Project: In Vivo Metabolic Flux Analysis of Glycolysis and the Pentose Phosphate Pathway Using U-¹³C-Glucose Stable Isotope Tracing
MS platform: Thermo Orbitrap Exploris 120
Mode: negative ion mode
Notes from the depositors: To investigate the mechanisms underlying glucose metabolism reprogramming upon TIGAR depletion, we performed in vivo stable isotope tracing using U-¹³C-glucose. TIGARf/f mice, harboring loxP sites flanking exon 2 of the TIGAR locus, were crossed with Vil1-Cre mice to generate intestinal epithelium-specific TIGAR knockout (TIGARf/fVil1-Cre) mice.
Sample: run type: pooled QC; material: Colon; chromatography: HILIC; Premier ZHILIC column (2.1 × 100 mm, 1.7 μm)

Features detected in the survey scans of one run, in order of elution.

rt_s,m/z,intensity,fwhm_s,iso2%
373,191.0105,2.8e5,22,-
373,161.0217,2.4e5,1,-
373,119.0169,1.4e5,41,-
373,144.0315,1.4e5,2,-
373,657.9752,1.3e5,2,-
374,764.0497,1.0e6,3,6
374,112.0121,8.7e5,7,-
374,85.0294,8.0e5,8,-
374,780.0234,4.1e5,3,-
374,862.0240,2.9e5,3,-
374,145.0267,2.7e5,1,-
374,84.9906,2.5e5,2,-
374,840.0420,2.4e5,3,-
374,80.0016,2.3e5,1,-
374,135.0424,2.2e5,2,-
374,160.0377,2.2e5,2,-
374,133.0267,1.7e5,1,-
374,121.0156,1.6e5,3,-
374,146.0346,1.6e5,2,-
374,119.0236,1.6e5,2,-
374,117.0207,1.5e5,4,-
374,417.0698,1.3e5,6,-
374,130.9985,4.3e5,12,-
374,354.0611,3.0e5,3,-
374,753.0578,1.8e5,2,-
375,623.4991,4.3e5,3,-
375,634.4899,2.2e5,3,-
375,174.0124,2.0e5,23,-
375,642.4781,1.5e5,3,-
375,876.4710,1.4e5,3,-
375,539.8785,2.3e5,4,-
376,542.9274,1.1e6,3,7
376,251.9615,6.4e5,4,-
376,284.9108,5.7e5,5,-
376,746.9174,4.2e5,2,-
376,988.9021,4.0e5,2,-
376,966.9289,3.1e5,2,-
376,524.9169,2.8e5,3,-
376,757.9070,2.3e5,3,-
376,381.0479,2.1e5,3,-
376,515.9261,1.9e5,3,-
376,526.9242,1.7e5,5,-
376,384.9846,1.3e5,3,-
376,754.9048,1.3e5,2,-
376,493.9457,1.2e6,3,-
376,96.9601,8.4e5,8,-
376,520.9170,7.9e5,5,11
376,111.0199,6.5e5,4,-
376,392.9031,6.2e5,4,12
376,602.9068,3.8e5,4,18
376,512.9223,3.1e5,3,-
376,526.9120,2.3e5,3,-
376,586.9334,2.3e5,5,-
376,323.0285,2.1e5,5,-
376,523.9125,2.1e5,3,-
376,765.8947,2.0e5,3,-
376,505.4338,1.8e5,3,-
376,624.8900,1.6e5,5,-
376,501.9346,1.6e5,3,-
376,546.8651,1.5e5,2,-
376,410.9138,1.4e5,4,-
376,776.8845,1.4e5,2,-
376,735.9294,1.4e5,2,-
376,1010.8782,1.3e5,2,-
376,273.9423,1.3e5,4,-
377,580.9292,2.5e5,4,-
377,542.8982,2.1e5,4,-
377,140.9649,4.9e5,6,-
377,385.0069,2.5e5,13,-
377,274.8721,1.5e5,6,-
377,100.9336,1.3e5,18,-
377,184.9547,7.1e5,8,-
377,337.0402,4.6e5,9,-
377,372.9706,4.4e5,9,-
377,112.0516,4.2e5,4,-
377,145.0267,3.2e5,3,-
377,117.0207,1.5e5,3,-
378,452.9294,8.5e5,3,5
378,858.9469,2.4e5,3,-
378,439.9582,1.7e5,2,-
378,836.9720,1.5e5,3,-
378,538.9970,1.3e5,3,-
378,707.0158,1.4e6,2,5
378,450.9713,3.9e5,3,-
378,610.1126,3.7e5,3,-
378,728.9976,3.4e5,2,-
378,428.9673,2.0e5,3,-
378,434.9947,1.8e5,3,-
378,456.9912,1.7e5,3,-
379,652.0461,1.4e6,4,8
379,93.0206,8.7e5,3,-
379,390.9601,7.5e5,3,-
379,325.5194,5.0e5,4,-
379,293.9970,4.4e5,10,-
379,627.0130,2.8e5,2,-
379,273.0379,2.6e5,3,-
379,372.9269,2.5e5,3,-
379,161.0217,2.4e5,4,-
379,160.0377,2.3e5,3,-
379,744.9705,2.3e5,2,-
379,336.0159,2.3e5,4,-
379,674.0276,2.1e5,4,-
379,129.0193,1.3e6,15,-
379,520.9868,2.6e5,3,-
379,640.1395,2.5e5,4,-
379,267.9004,1.5e5,4,-
379,472.9630,1.2e5,3,-
380,96.9696,7.3e5,5,-
380,273.0016,7.3e5,3,-
380,344.8774,3.0e5,3,-
380,440.9836,2.4e5,3,-
380,179.8844,1.8e5,3,-
380,796.0277,1.8e5,3,-
380,818.0097,1.4e5,2,-
380,226.9418,1.1e6,3,-
380,148.9645,7.1e5,3,-
380,156.9363,5.8e5,4,-
380,244.9524,2.8e5,4,-
380,197.8948,2.7e5,3,-
380,248.8897,2.0e5,3,-
380,334.9574,1.8e5,3,-
380,382.9475,1.4e5,3,-
380,376.9133,1.4e5,3,-
381,230.1509,3.1e5,5,-
381,294.9836,1.7e5,3,-
381,168.9992,1.2e5,10,-
381,73.0295,2.0e5,18,-
381,87.0087,1.4e6,9,-
381,464.0012,7.5e5,4,-
381,157.0142,4.2e5,3,-
381,479.9736,3.6e5,4,-
381,485.9809,2.0e5,4,-
381,501.9547,1.7e5,4,-
381,885.0402,1.6e5,3,-
382,175.0248,5.0e5,3,-
382,362.0505,1.4e5,4,-
382,561.9711,1.4e5,3,-
383,275.0172,8.0e5,5,-
383,176.8952,1.4e5,4,-
384,236.9874,3.3e5,5,-
384,119.0237,1.7e5,11,-
384,671.0844,1.7e5,2,-
385,689.0458,6.6e5,4,59
385,254.9815,5.6e5,3,-
385,705.0199,3.0e5,4,55
385,554.1231,5.1e5,4,-
385,74.1187,2.7e5,3,-
385,668.5634,2.4e5,4,41
385,679.0520,1.8e5,2,-
385,119.0170,1.7e5,153,-
385,678.0541,1.5e5,3,-
385,658.0802,1.4e5,4,-
385,650.5944,2.2e5,4,-
385,661.0841,1.7e5,3,-
385,659.0801,1.7e5,4,-
386,89.0244,5.7e5,58,-
386,651.0954,5.4e5,8,-
386,667.5649,2.8e5,4,-
386,335.0251,1.8e5,5,-
386,985.1283,1.7e5,2,-
386,74.0247,1.5e5,29,-
386,128.0352,6.9e5,3,-
386,712.0717,1.8e5,5,-
386,673.0571,1.3e5,6,-
387,361.9961,7.4e5,5,-
387,112.0516,5.0e5,13,-
387,205.0353,2.9e5,5,-
387,482.1021,1.7e5,4,-
387,334.0261,9.0e5,4,-
387,296.0633,4.7e5,4,-
387,363.9911,3.2e5,4,-
387,323.0285,1.9e5,3,-
387,362.9945,1.9e5,3,-
387,101.0244,1.8e5,30,-
387,210.0883,1.3e5,4,-
388,306.0670,1.2e6,3,-
388,402.9947,1.2e6,3,-
388,338.0486,1.1e6,4,17
388,93.0206,1.1e6,2,-
388,112.0121,8.6e5,8,-
388,128.0353,7.6e5,3,-
388,254.0782,5.7e5,4,-
388,143.0462,3.3e5,4,-
388,135.0424,3.0e5,3,-
388,160.0376,3.0e5,7,-
388,161.0217,2.8e5,3,-
388,144.0315,2.3e5,7,-
388,133.0268,2.3e5,4,-
388,146.0346,2.1e5,6,-
388,538.0218,1.9e5,4,-
388,104.0128,1.7e5,8,-
388,250.9864,1.6e5,5,-
388,152.7881,1.5e5,5,-
388,709.1136,1.5e5,7,-
388,179.0461,1.3e5,4,-
388,113.0244,1.3e5,3,-
388,129.0193,9.7e5,4,-
388,333.5297,5.4e5,5,-
388,145.0267,3.8e5,3,-
388,96.0203,3.5e5,3,-
388,84.9906,3.2e5,3,-
388,118.0159,2.3e5,3,-
388,80.0016,2.2e5,4,-
388,121.0156,2.1e5,3,-
388,117.0206,1.8e5,8,-
388,232.9536,1.6e5,5,-
388,92.0128,1.5e5,9,-
388,109.0156,1.5e5,6,-
389,203.0868,1.3e6,6,-
389,201.0709,8.0e5,8,23
389,286.0502,5.9e5,4,-
389,711.0696,4.2e5,6,-
389,187.0247,1.6e5,3,-
389,203.0495,3.9e5,4,-
389,601.0093,3.1e5,3,-
389,175.0183,2.3e5,4,-
389,403.9853,1.7e5,4,-
389,439.0813,1.3e5,3,-
389,154.9985,2.2e5,5,-
389,169.0618,1.9e5,4,-
389,616.9823,1.2e5,5,-
390,649.0999,1.5e6,8,-
390,112.0122,5.9e5,4,-
390,70.3478,1.5e5,7,-
390,655.1083,4.8e5,4,23
390,134.8946,4.7e5,32,-
390,71.0138,4.3e5,6,-
390,236.9874,3.6e5,4,-
390,639.1391,3.0e5,3,-
391,87.0087,9.2e5,4,-
391,671.0830,3.6e5,4,31
391,693.0664,1.4e5,4,-
391,677.0906,1.4e5,5,-
392,96.9601,1.5e5,21,-
392,131.0826,5.2e5,8,-
392,117.9286,3.5e5,3,-
392,85.0043,2.9e5,5,-
393,173.1043,1.2e6,8,-
393,136.8916,1.5e5,44,-
393,129.0193,3.8e5,3,-
393,255.1074,2.5e5,10,-
394,71.0138,3.5e5,16,-
397,117.9287,4.1e5,8,-
397,85.0294,1.7e5,9,-
397,96.9696,2.8e5,11,-
398,120.0315,8.0e5,2,-
398,141.0169,6.2e5,27,-
398,78.9590,2.5e5,4,-
398,85.0043,2.1e5,9,-
398,145.0268,1.7e5,2,-
398,160.0376,1.6e5,2,-
398,161.0217,1.4e5,2,-
398,724.7219,1.4e5,6,-
401,87.0090,2.4e5,4,-
401,114.9337,3.2e5,8,-
401,464.0979,1.9e5,4,-
402,79.9573,1.4e5,3,-
403,117.9286,3.9e5,2,-
405,120.0315,8.4e5,7,-
405,178.0720,1.6e5,36,-
405,161.0216,1.5e5,2,-
405,160.0377,1.5e5,2,-
405,115.0037,1.1e6,11,-
405,129.0193,3.7e5,12,-
406,85.0294,3.3e5,5,-
406,251.4696,2.9e5,6,-
406,503.9598,5.9e5,6,5
406,519.9331,3.1e5,5,12
406,85.0043,2.7e5,5,-
406,73.0295,1.6e5,13,-
406,541.9157,1.3e5,6,-
406,672.0340,1.2e5,5,19
407,563.9677,4.5e5,6,18
407,78.9590,3.3e5,14,-
407,287.1099,3.0e5,10,14
407,402.0109,2.8e5,5,-
407,650.0521,2.1e5,5,21
407,585.9503,1.6e5,7,-
407,525.9428,1.5e5,5,-
407,601.9235,1.5e5,7,-
408,227.1013,4.0e5,15,-
408,166.9837,3.5e5,87,-
408,96.9696,2.6e5,5,-
409,313.1858,1.9e5,8,-
409,203.0567,1.3e5,13,-
410,120.0316,8.3e5,6,-
410,111.0088,6.4e5,7,-
410,160.0376,1.6e5,2,-
410,161.0217,1.2e5,2,-
412,112.0516,3.4e5,4,-
412,96.9696,2.2e5,8,-
412,117.9287,3.6e5,6,-
412,422.0874,2.5e5,5,-
413,162.8934,6.5e5,8,-
413,156.8948,3.6e5,8,-
413,315.8484,1.3e5,8,-
414,238.8700,1.4e6,7,-
414,234.8721,1.2e6,8,-
414,239.8712,7.9e5,8,-
414,159.8938,4.2e5,9,-
414,158.8931,2.5e5,8,-
414,312.8493,1.4e5,7,-
414,237.8711,1.3e6,8,-
414,236.8703,8.0e5,7,-
414,242.8729,8.0e5,7,-
414,160.8926,4.5e5,8,-
414,164.8954,2.7e5,7,-
414,161.8940,2.6e5,8,-
414,318.8481,2.2e5,7,-
414,316.8473,1.7e5,7,-
414,274.8801,1.3e5,59,-
415,272.8831,1.3e6,71,-
415,273.8829,2.8e5,72,-
415,350.8604,1.8e5,31,-
415,78.9590,2.1e5,2,-
417,112.0516,3.6e5,5,-
418,78.9590,2.2e5,4,-
419,232.9246,4.4e5,33,-
419,120.0316,8.0e5,2,-
419,141.0169,7.5e5,7,-
419,145.0268,1.8e5,2,-
419,160.0377,1.4e5,2,-
419,161.0217,1.2e5,2,-
419,117.9287,4.0e5,9,-
422,85.0043,2.3e5,15,-
422,96.9696,2.3e5,7,-
424,117.9286,4.4e5,7,-
425,120.0316,9.5e5,2,-
425,145.0268,1.6e5,2,-
425,161.0217,1.4e5,2,-
425,135.0424,1.4e5,2,-
426,115.0037,5.8e5,9,-
426,71.0138,1.5e5,3,-
427,78.9592,4.8e5,2,-
427,192.9113,4.0e5,60,-
427,96.9696,2.5e5,6,-
428,522.9864,3.8e5,10,-
428,554.9459,2.0e5,9,-
428,78.9590,6.2e5,12,-
428,271.4727,5.2e5,12,-
428,176.8952,4.5e5,52,-
428,196.9034,3.3e5,59,-
428,562.9346,1.9e5,8,-
428,551.9456,1.5e5,8,-
429,543.9547,8.7e5,10,15
429,581.9128,2.7e5,12,27
429,641.9290,2.1e5,12,-
429,129.0193,1.9e5,21,-
429,111.0088,9.5e5,7,-
429,603.9738,7.7e5,12,-
429,115.0037,6.3e5,7,-
429,565.9328,4.5e5,12,-
429,112.0516,3.3e5,16,-
429,544.4559,1.6e5,8,-
430,195.9057,1.1e6,66,-
430,463.9861,5.6e5,12,18
430,442.0170,5.3e5,11,-
430,177.9030,2.3e5,13,-
430,236.9528,2.3e5,88,-
430,578.9007,2.0e5,10,12
430,647.9382,1.6e5,13,21
430,117.9287,4.4e5,4,-
430,559.9389,3.9e5,11,10
430,532.9679,3.0e5,8,-
430,625.9568,2.3e5,12,20
431,663.9121,2.4e5,13,-
431,605.9728,1.4e5,13,-
432,96.9696,2.7e5,2,-
432,73.0295,1.7e5,22,-
434,117.9287,4.4e5,11,-
434,85.0043,2.2e5,10,-
435,120.0315,9.7e5,8,-
435,145.0268,1.9e5,2,-
435,161.0217,1.4e5,2,-
436,85.0043,2.6e5,6,-
438,141.0169,6.7e5,15,-
438,96.9696,2.0e5,4,-
439,112.0516,3.3e5,11,-
439,114.9341,1.8e5,34,-
440,120.0315,8.2e5,4,-
440,78.9590,2.5e5,2,-
440,145.0268,1.9e5,2,-
440,160.0376,1.6e5,2,-
440,161.0217,1.4e5,2,-
441,89.0244,3.3e5,39,-
442,120.0315,2.8e5,3,-
442,85.0043,2.0e5,5,-
443,78.9590,2.1e5,11,-
444,154.9473,1.3e6,77,-
445,172.9579,8.4e5,178,-
447,178.9836,2.2e5,178,-
447,96.9696,1.6e5,5,-
448,117.9287,3.7e5,7,-
449,155.9469,1.6e5,178,-
449,85.0043,2.3e5,8,-
452,73.0295,1.5e5,10,-
453,120.0315,3.1e5,9,-
454,141.0169,9.6e5,32,-
454,196.9942,4.3e5,178,-
459,117.9287,3.8e5,10,-
